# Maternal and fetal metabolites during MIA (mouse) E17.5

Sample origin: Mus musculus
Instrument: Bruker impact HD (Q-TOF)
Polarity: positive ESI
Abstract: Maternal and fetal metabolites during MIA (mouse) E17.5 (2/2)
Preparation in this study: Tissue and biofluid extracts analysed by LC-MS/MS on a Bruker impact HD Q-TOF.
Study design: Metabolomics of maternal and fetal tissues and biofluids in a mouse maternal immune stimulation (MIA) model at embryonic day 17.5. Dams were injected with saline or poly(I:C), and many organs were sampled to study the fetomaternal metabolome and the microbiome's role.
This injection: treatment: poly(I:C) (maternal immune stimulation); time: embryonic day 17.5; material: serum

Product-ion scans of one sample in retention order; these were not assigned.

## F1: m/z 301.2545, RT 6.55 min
**LARGE** 301.2562
**MEDIUM** 282.2807 258.9091 235.8950 230.8820 220.8862 217.8926 188.1382 187.8095 180.0616 179.1297 121.0665
**SMALL** 299.1743 296.7716 276.1440 266.2621 238.1082 217.8786 205.8822 144.9551

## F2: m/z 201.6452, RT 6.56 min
**LARGE** 190.1376 179.1314
**MEDIUM** 196.2413 189.1241 188.1335 184.0587 183.1503 182.0457 179.8508 178.9561 174.0383 172.0568 169.8455 162.1102 161.9434 160.9576 159.9570 155.9782 141.0249 133.1023 126.9568 118.9607
**SMALL** 196.9245 178.8474

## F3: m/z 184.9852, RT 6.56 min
**LARGE** 161.9710 117.9816
**MEDIUM** 183.0251 181.9750 179.9819 163.0044 162.9753 162.0095 159.1000 159.0043 156.9794 143.9977 143.9553 141.9623 127.9754 125.9594 116.9774 102.9551
**SMALL** 167.1439 163.9393 114.9540

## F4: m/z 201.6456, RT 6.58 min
**LARGE** 190.1326 179.1340 178.8282 178.7920 168.1115
**MEDIUM** 199.1474 188.0598 186.2417 178.9994 178.9115 177.9432 170.1230 159.9579 155.9724 138.1276 114.9792

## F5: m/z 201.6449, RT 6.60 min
**LARGE** 190.1420 179.1319 177.9548 139.0143
**MEDIUM** 191.8179 187.9421 187.8357 178.9604 176.9717 159.9737 128.9539 120.0836 96.0447

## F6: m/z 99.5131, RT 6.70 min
**LARGE** 97.0087
**MEDIUM** 98.0091 97.0270 88.0236 87.0063

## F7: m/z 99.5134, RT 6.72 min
**LARGE** 97.0087 88.0044
**MEDIUM** 98.0037 96.0087 74.9314

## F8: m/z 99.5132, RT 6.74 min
**LARGE** 97.0112 87.0061
**MEDIUM** 88.0066

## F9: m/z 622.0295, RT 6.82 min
**LARGE** 622.0283
**MEDIUM** 619.3567 603.6368 564.3461 563.8635 540.0235 499.6523 476.0024 467.3805 438.0708 379.2359 353.1942 344.1281 247.9464 213.0638 184.0742
**SMALL** 610.6638 594.6846 576.3129 563.0864 560.0725 542.6992 506.2265 275.7869 267.9402 244.9293 205.0119 123.0135

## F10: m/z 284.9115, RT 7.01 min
**LARGE** 261.8966 233.8992
**MEDIUM** 264.8957 263.8903 252.9133 250.9147 245.8742 243.9221 243.8963 241.8840 241.2726 235.8931 234.8645 233.8700 231.0725 228.8932 227.8618 225.1120 213.8895 209.8826 208.8847 207.2092 184.9034 153.0935 135.1168 118.9555 116.1059 85.1034

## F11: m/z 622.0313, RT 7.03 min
**LARGE** 622.0277
**MEDIUM** 619.8140 619.4340 600.9875 573.3604 569.7167 569.5859 558.0138 545.4984 487.9998 476.2102 458.0020 421.5043 413.9943 400.2603 393.9724 336.9472 246.9157 217.0604 170.9807 162.9667 84.0417
**SMALL** 531.6980 475.9768 421.4099 355.8041 163.1480 154.9175

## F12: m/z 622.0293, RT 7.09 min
**LARGE** 622.0348
**MEDIUM** 620.3672 619.3688 599.5068 581.6785 580.6537 551.4362 544.8183 540.0157 530.8220 512.8041 415.9834 413.9775 351.9377 321.2175 269.9245 246.9148 239.0567 109.1024
**SMALL** 580.8267 558.0203 555.8463 487.7313 396.9015 270.9629 260.9439 204.9722 191.9451

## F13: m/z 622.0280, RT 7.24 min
**LARGE** 622.0305
**MEDIUM** 619.3744 573.3584 433.0770 407.0846 393.9701 329.9623 303.8927 287.9466 208.9747 204.7934 203.8921
**SMALL** 577.6053 577.2078 524.5312 502.3363 500.7721 482.0561 460.8896 427.1060 417.7829 405.7281 395.9630 337.0492 333.9432 331.9549 288.9005 187.0096

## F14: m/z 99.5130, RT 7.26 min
**LARGE** 99.5142
**MEDIUM** 97.5264 97.0086 96.0111 88.0053

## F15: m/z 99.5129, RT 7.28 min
**LARGE** 97.0121
**MEDIUM** 98.0092 96.0081 88.0077

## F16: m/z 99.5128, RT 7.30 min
**LARGE** 97.0096
**MEDIUM** 96.0099 91.0039 90.9487 88.0173 87.0058
**SMALL** 98.0043

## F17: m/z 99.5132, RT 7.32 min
**LARGE** 97.0101
**MEDIUM** 88.0047 87.0057
**SMALL** 98.0076

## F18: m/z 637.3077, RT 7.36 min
**LARGE** 637.3070 581.2473
**MEDIUM** 582.2494 525.1920 393.0862 337.0198
**SMALL** 593.5157 584.2632 581.1399 533.0372 526.2634 526.1915 511.9583 469.1193 418.8405 394.0905 355.0341 343.2025 331.2084 331.0122 306.2765 285.8677 274.8058 239.0474 210.9977 203.0232 148.1165 119.9760

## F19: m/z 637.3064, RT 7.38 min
**LARGE** 637.3038
**MEDIUM** 581.2526 581.2221 525.1811 393.0917 337.0293 331.2167
**SMALL** 582.2510 561.6238 561.3863 551.4399 527.6887 525.7114 524.1174 514.6727 484.7952 484.7523 467.2564 386.6966 368.7080 319.9523 313.2080 282.9516 268.8583 262.9952 242.8624 236.8945 170.0889

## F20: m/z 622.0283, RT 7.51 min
**LARGE** 622.0267
**MEDIUM** 247.9316
**SMALL** 620.3676 619.3754 619.3173 587.6562 575.7683 572.9706 558.6852 554.6617 535.2996 502.2782 496.7347 474.7963 474.3289 446.8511 430.9251 410.9726 342.2402 309.9458 274.9386 271.9847 241.1031 227.0960 210.9223 203.0243 199.0441 165.0217

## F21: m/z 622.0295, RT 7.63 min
**LARGE** 622.0239
**MEDIUM** 499.7603 475.9959
**SMALL** 619.9149 619.4022 611.3113 581.6934 537.6675 535.0482 523.3881 477.0034 460.9203 457.9851 390.4398 386.7407 372.9607 366.6855 363.8870 361.1990 351.9540 330.9540 326.6943 291.9431 287.9496 245.9493 243.9441 221.9009 101.0980

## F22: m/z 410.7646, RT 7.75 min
**LARGE** 410.7639 343.1950
**MEDIUM** 389.6844 387.7684 362.2097 361.2082 344.1985 339.1654 331.2257 324.8049 277.1504 273.0987 219.0527 192.9088 190.1190 181.0214 169.0465 167.0065 163.0229 110.9789 86.0938
**SMALL** 355.1867 354.1886 344.8104 320.8163 219.9573 213.0471 184.0511

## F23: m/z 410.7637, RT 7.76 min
**LARGE** 410.7667 343.1929
**MEDIUM** 362.2049 361.2073 357.8459 357.1705 345.1999 344.2303 344.2021 344.1735 344.1151 322.9193 264.2737 210.1821 209.0801 209.0493 193.0636 189.0064 164.0318 139.0099 95.0913 86.0983
**SMALL** 408.2332 388.8998 341.1402 337.1687 176.9986 154.9868

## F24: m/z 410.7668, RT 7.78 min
**LARGE** 343.1935
**MEDIUM** 361.2084 344.2031
**SMALL** 408.2541 407.1680 391.1611 387.0300 386.8469 381.2780 372.8495 363.1995 362.2054 359.1960 348.9943 343.1260 340.7740 339.2213 336.8513 314.8400 311.7823 274.0179 231.8573 215.9564 201.1154 201.0448 117.9835 116.9761 86.0926

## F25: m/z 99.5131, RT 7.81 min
**LARGE** 97.0105 88.0037
**MEDIUM** 98.0100 96.0099 89.0031 87.0018 78.9995

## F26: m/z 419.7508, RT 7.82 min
**LARGE** 399.7693 367.1927 362.1674 361.1642 358.1705 357.2259 241.0392 203.0230 184.0746 166.9954 163.0147 143.0019 86.0961
**MEDIUM** 392.9875 352.1764 346.2134 287.0690 285.8224 265.0354 251.0579 205.0120 203.1589 184.9889 179.0086 175.0025 171.0205 125.9995 124.9925

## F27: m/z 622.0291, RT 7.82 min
**LARGE** 622.0298
**MEDIUM** 581.6021 540.0016
**SMALL** 620.3655 585.6768 574.3680 571.5894 549.0226 541.0207 539.5972 527.4265 523.7123 519.0114 496.7843 479.3263 465.0422 424.7688 423.7757 416.6872 392.2062 391.8107 321.0324 308.9342 232.9221 225.9286 221.9194 203.9763 179.9514

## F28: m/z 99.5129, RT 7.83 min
**LARGE** 88.0043
**MEDIUM** 97.0300 97.0083 87.0041

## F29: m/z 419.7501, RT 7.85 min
**LARGE** 361.1564 241.0369 184.0738 98.9847
**MEDIUM** 409.2703 400.2780 367.1989 358.1733 317.7752 263.0560 262.1108 256.0250 229.0352 204.0489 195.1301 193.0284 186.0356 181.0290 169.0157 168.9764 166.9826 161.9867 157.0324 156.9926 154.9413 140.9838 137.9695 116.9845

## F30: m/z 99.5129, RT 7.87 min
**LARGE** 97.0112
**MEDIUM** 98.0105 96.0143 88.0035
